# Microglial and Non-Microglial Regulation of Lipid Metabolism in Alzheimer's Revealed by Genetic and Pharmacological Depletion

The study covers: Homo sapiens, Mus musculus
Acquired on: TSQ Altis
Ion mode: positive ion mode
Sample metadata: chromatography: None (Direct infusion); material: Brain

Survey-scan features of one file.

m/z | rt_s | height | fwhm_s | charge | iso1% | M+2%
776.7 | 347 | 5.0e5 | 4 | - | - | -
717.7 | 347 | 4.0e5 | 38 | - | - | -
870.5 | 347 | 5.5e5 | 17 | - | - | -
867.2 | 347 | 4.1e5 | 7 | - | - | -
745.4 | 347 | 4.0e5 | 21 | - | - | -
720.8 | 347 | 3.6e5 | 7 | - | - | -
677.7 | 347 | 3.5e5 | 6 | - | - | -
909.3 | 348 | 6.5e5 | 4 | - | - | -
907.9 | 348 | 4.0e5 | 18 | - | - | -
665.4 | 348 | 3.9e5 | 24 | - | - | -
877.6 | 349 | 4.4e5 | 20 | - | - | -
629.1 | 349 | 3.9e5 | 9 | - | - | -
655.2 | 350 | 5.7e5 | 43 | - | - | -
616.5 | 351 | 6.0e5 | 8 | - | - | -
726.6 | 352 | 5.6e5 | 14 | - | - | -
759.4 | 352 | 4.7e5 | 6 | - | - | -
786.6 | 353 | 1.9e6 | 3 | - | - | -
907.5 | 353 | 5.4e5 | 26 | - | - | -
733.5 | 353 | 3.9e5 | 26 | - | - | -
662.7 | 353 | 3.9e5 | 6 | - | - | -
951.6 | 353 | 3.8e5 | 6 | - | - | -
731.1 | 353 | 3.6e5 | 10 | - | - | -
658.9 | 355 | 6.7e5 | 7 | - | - | -
904.7 | 355 | 3.7e5 | 17 | 1 | 92 | -
858.7 | 356 | 5.4e5 | 7 | - | - | -
646.7 | 356 | 5.1e5 | 10 | - | - | -
661.5 | 356 | 8.0e5 | 18 | - | - | -
825.7 | 356 | 7.6e5 | 6 | - | - | -
601.0 | 356 | 5.3e5 | 16 | - | - | -
719.4 | 356 | 4.2e5 | 37 | - | - | -
876.2 | 356 | 4.0e5 | 9 | - | - | -
690.9 | 356 | 3.9e5 | 4 | - | - | -
656.0 | 357 | 3.9e5 | 45 | - | - | -
673.3 | 358 | 4.8e5 | 42 | - | - | -
730.6 | 358 | 4.6e5 | 22 | - | - | -
747.3 | 358 | 4.5e5 | 20 | - | - | -
828.5 | 359 | 9.9e5 | 12 | - | - | -
734.2 | 359 | 5.5e5 | 7 | - | - | -
608.9 | 359 | 4.5e5 | 5 | - | - | -
966.7 | 360 | 4.0e5 | 10 | - | - | -
981.6 | 360 | 5.0e5 | 14 | - | - | -
902.0 | 360 | 4.1e5 | 10 | - | - | -
928.2 | 360 | 3.6e5 | 10 | - | - | -
846.6 | 360 | 3.5e5 | 6 | - | - | -
943.1 | 361 | 3.9e5 | 5 | - | - | -
820.5 | 362 | 1.4e6 | 6 | - | - | -
657.4 | 362 | 3.7e5 | 17 | - | - | -
629.3 | 363 | 4.6e5 | 21 | - | - | -
617.0 | 363 | 3.9e5 | 12 | - | - | -
676.6 | 363 | 3.7e5 | 5 | - | - | -
643.5 | 363 | 3.6e5 | 7 | - | - | -
916.4 | 364 | 3.9e5 | 37 | - | - | -
936.5 | 364 | 3.7e5 | 44 | - | - | -
654.6 | 364 | 4.6e5 | 8 | - | - | -
860.0 | 364 | 3.7e5 | 4 | - | - | -
914.0 | 364 | 3.7e5 | 22 | - | - | -
632.3 | 365 | 1.3e6 | 3 | - | - | -
633.4 | 365 | 1.1e6 | 6 | - | - | -
857.0 | 365 | 3.8e5 | 6 | - | - | -
918.6 | 365 | 3.6e5 | 26 | - | - | -
646.6 | 367 | 3.7e5 | 4 | - | - | -
811.6 | 368 | 7.5e5 | 4 | - | - | -
758.5 | 368 | 5.9e5 | 16 | - | - | -
833.4 | 368 | 4.3e5 | 8 | - | - | -
726.7 | 368 | 4.4e5 | 14 | - | - | -
661.5 | 369 | 4.5e5 | 5 | - | - | -
697.4 | 370 | 1.2e6 | 3 | - | - | -
821.5 | 370 | 1.1e6 | 5 | - | - | -
649.1 | 370 | 3.8e5 | 17 | - | - | -
621.7 | 371 | 4.3e5 | 6 | - | - | -
622.4 | 371 | 3.7e5 | 26 | - | - | -
921.1 | 372 | 3.6e5 | 11 | - | - | -
642.4 | 372 | 7.4e5 | 6 | - | - | -
940.5 | 373 | 9.2e5 | 6 | - | - | -
715.7 | 374 | 5.7e5 | 4 | - | - | -
978.6 | 375 | 4.1e5 | 17 | - | - | -
665.0 | 376 | 4.9e5 | 19 | - | - | -
901.8 | 376 | 4.7e5 | 7 | - | - | -
601.6 | 376 | 3.8e5 | 10 | - | - | -
763.0 | 376 | 3.8e5 | 9 | - | - | -
687.1 | 377 | 4.1e5 | 14 | - | - | -
916.6 | 377 | 3.7e5 | 8 | - | - | -
974.4 | 377 | 3.6e5 | 20 | - | - | -
872.5 | 378 | 4.1e5 | 72 | - | - | -
647.5 | 379 | 5.6e5 | 22 | - | - | -
867.4 | 380 | 7.4e5 | 5 | 1 | 40 | -
992.8 | 380 | 3.6e5 | 10 | - | - | -
746.2 | 381 | 3.6e5 | 6 | - | - | -
991.4 | 382 | 4.1e5 | 27 | - | - | -
640.8 | 382 | 3.6e5 | 10 | - | - | -
648.1 | 383 | 4.1e5 | 6 | - | - | -
842.7 | 383 | 4.0e5 | 6 | - | - | -
751.8 | 383 | 3.9e5 | 6 | - | - | -
649.0 | 383 | 3.8e5 | 12 | - | - | -
602.9 | 383 | 3.7e5 | 8 | - | - | -
780.1 | 384 | 6.4e5 | 7 | - | - | -
786.8 | 384 | 5.4e5 | 8 | - | - | -
731.1 | 384 | 4.5e5 | 9 | - | - | -
821.1 | 384 | 4.5e5 | 12 | - | - | -
717.4 | 384 | 3.9e5 | 50 | - | - | -
886.5 | 384 | 3.9e5 | 16 | - | - | -
907.5 | 384 | 3.5e5 | 26 | - | - | -
916.5 | 385 | 7.6e5 | 3 | - | - | -
709.7 | 385 | 3.8e5 | 6 | - | - | -
855.9 | 385 | 3.7e5 | 11 | - | - | -
823.5 | 386 | 1.4e6 | 4 | - | - | -
822.7 | 386 | 8.4e5 | 6 | - | - | -
661.4 | 386 | 7.4e5 | 22 | - | - | -
624.5 | 387 | 3.8e5 | 11 | - | - | -
621.2 | 388 | 4.0e5 | 42 | - | - | -
714.6 | 388 | 8.9e5 | 6 | - | - | -
804.8 | 388 | 3.9e5 | 6 | - | - | -
611.4 | 388 | 3.8e5 | 30 | - | - | -
778.1 | 389 | 4.9e5 | 21 | - | - | -
721.4 | 389 | 4.5e5 | 66 | - | - | -
952.5 | 390 | 5.3e5 | 27 | - | - | -
931.8 | 391 | 1.9e6 | 3 | - | - | -
844.8 | 391 | 3.8e5 | 14 | - | - | -
601.0 | 391 | 3.6e5 | 7 | - | - | -
934.6 | 392 | 5.5e5 | 7 | - | - | -
734.9 | 392 | 4.9e5 | 9 | - | - | -
633.6 | 392 | 4.5e5 | 5 | - | - | -
701.6 | 392 | 4.4e5 | 6 | - | - | -
978.4 | 394 | 4.3e5 | 4 | - | - | -
749.0 | 395 | 6.4e5 | 5 | - | - | -
747.8 | 395 | 5.4e5 | 26 | - | - | -
846.7 | 395 | 4.1e5 | 9 | - | - | -
666.2 | 395 | 3.9e5 | 30 | - | - | -
645.7 | 395 | 3.8e5 | 10 | - | - | -
927.6 | 395 | 3.7e5 | 57 | - | - | -
971.6 | 396 | 3.6e5 | 17 | - | - | -
632.1 | 396 | 3.5e5 | 9 | - | - | -
984.4 | 396 | 4.1e5 | 21 | - | - | -
707.2 | 398 | 4.3e5 | 6 | - | - | -
719.6 | 399 | 6.9e5 | 8 | - | - | -
750.0 | 399 | 4.1e5 | 6 | - | - | -
661.5 | 400 | 5.1e5 | 10 | - | - | -
901.4 | 400 | 4.5e5 | 5 | - | - | -
603.7 | 400 | 4.0e5 | 6 | - | - | -
732.1 | 400 | 3.7e5 | 10 | - | - | -
649.5 | 402 | 3.9e5 | 23 | - | - | -
868.8 | 403 | 3.6e5 | 12 | - | - | -
915.6 | 404 | 8.5e5 | 5 | - | - | -
661.3 | 404 | 7.3e5 | 22 | - | - | -
914.9 | 404 | 6.5e5 | 7 | - | - | -
886.4 | 404 | 4.7e5 | 10 | - | - | -
958.7 | 404 | 3.7e5 | 39 | - | - | -
730.2 | 406 | 4.3e5 | 16 | - | - | -
874.2 | 406 | 4.2e5 | 16 | - | - | -
614.6 | 406 | 3.7e5 | 23 | - | - | -
903.4 | 407 | 7.3e5 | 3 | 1 | 85 | -
615.6 | 407 | 3.5e5 | 18 | - | - | -
803.5 | 408 | 1.2e6 | 4 | - | - | -
673.2 | 408 | 3.5e5 | 33 | - | - | -
919.7 | 411 | 3.6e5 | 10 | - | - | -
733.6 | 412 | 4.6e5 | 11 | - | - | -
822.1 | 412 | 4.2e5 | 7 | - | - | -
942.5 | 412 | 3.5e5 | 22 | - | - | -
868.7 | 416 | 5.8e5 | 5 | - | - | -
658.7 | 417 | 4.9e5 | 4 | - | - | -
